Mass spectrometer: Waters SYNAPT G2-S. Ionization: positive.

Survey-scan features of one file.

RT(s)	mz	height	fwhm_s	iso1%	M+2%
26	251.929	4.7e2	27	-	-
26	158.042	4.4e2	6	-	-
26	203.190	3.8e2	6	-	-
27	256.876	7.8e2	26	-	-
27	239.906	6.6e2	18	-	-
27	287.918	5.7e2	21	-	-
27	276.882	4.4e2	38	-	-
27	157.876	3.0e2	15	-	-
27	296.162	2.6e2	9	-	-
28	357.888	8.0e2	23	-	-
28	104.951	6.4e2	33	-	-
28	335.895	4.4e2	8	-	-
28	224.891	4.4e2	8	-	-
28	174.132	4.2e2	30	-	-
28	272.904	3.8e2	14	-	-
29	291.897	8.7e2	7	-	-
29	270.930	6.6e2	9	-	-
29	193.167	6.5e2	13	-	-
29	159.970	6.4e2	23	-	-
29	258.886	6.0e2	5	-	-
29	258.870	5.2e2	7	-	-
29	357.347	4.9e2	14	-	-
29	299.906	2.7e2	12	-	-
30	114.960	2.0e3	18	-	-
30	114.953	8.5e2	19	-	-
30	131.965	6.1e2	16	-	-
30	313.880	5.9e2	6	-	-
30	194.962	4.7e2	11	-	-
30	284.876	3.6e2	8	-	-
31	334.911	7.8e2	15	-	-
31	228.909	7.3e2	21	-	-
31	179.921	7.2e2	7	-	-
31	332.204	5.9e2	31	-	-
31	250.861	4.7e2	12	-	-
31	281.874	4.7e2	8	-	-
31	251.095	4.0e2	7	-	-
32	114.965	1.2e3	8	-	-
32	119.081	8.1e2	29	-	-
32	370.866	7.2e2	15	-	-
32	367.873	6.0e2	17	-	-
32	281.129	4.1e2	11	-	-
32	389.867	3.7e2	9	-	-
32	266.938	3.6e2	10	-	-
32	391.339	3.4e2	11	-	-
33	273.917	9.3e2	9	-	-
33	214.931	8.3e2	23	-	-
33	253.855	8.1e2	9	-	-
33	292.881	4.4e2	9	-	-
33	382.892	4.2e2	16	-	-
33	219.187	3.9e2	9	-	-
33	170.870	2.9e2	7	-	-
34	214.926	8.1e2	12	-	-
34	291.894	7.6e2	34	-	-
34	214.908	6.3e2	19	-	-
34	296.867	5.3e2	12	-	-
34	334.828	5.2e2	13	-	-
34	133.061	4.9e2	28	-	-
34	351.206	4.9e2	43	-	-
34	338.314	4.7e2	6	-	-
34	340.330	4.7e2	6	-	-
35	270.914	1.1e3	17	-	-
35	398.826	5.0e2	11	-	-
35	274.907	4.9e2	12	-	-
35	313.885	4.0e2	8	-	-
35	395.816	3.8e2	16	-	-
37	123.112	1.1e3	29	-	-
37	334.868	7.2e2	10	-	-
37	257.900	6.6e2	8	-	-
37	396.848	6.0e2	21	-	-
37	308.897	4.0e2	8	-	-
37	213.935	3.6e2	11	-	-
38	251.926	6.0e2	6	-	-
38	336.870	5.8e2	17	-	-
38	176.938	5.2e2	7	-	-
38	216.947	5.0e2	10	-	-
38	302.851	4.8e2	12	-	-
38	270.936	4.6e2	12	-	-
39	182.196	4.5e2	8	-	-
39	281.149	4.4e2	9	-	-
39	243.901	3.8e2	6	-	-
39	356.210	3.7e2	6	-	-
39	238.916	3.3e2	5	-	-
40	236.874	4.9e2	11	-	-
40	413.830	3.9e2	14	-	-
40	395.855	3.9e2	17	-	-
40	157.898	3.6e2	12	-	-
40	233.852	2.6e2	7	-	-
41	269.935	8.1e2	20	-	-
41	184.931	6.5e2	48	-	-
41	251.093	5.0e2	22	-	-
41	105.063	4.5e2	9	-	-
41	209.202	4.0e2	12	-	-
42	337.873	9.0e2	37	-	-
42	336.905	8.5e2	29	-	-
42	210.945	4.1e2	8	-	-
42	183.929	4.1e2	9	-	-
42	453.855	3.5e2	27	-	-
42	114.942	3.5e2	18	-	-
42	313.204	3.4e2	6	-	-
43	235.888	5.7e2	27	-	-
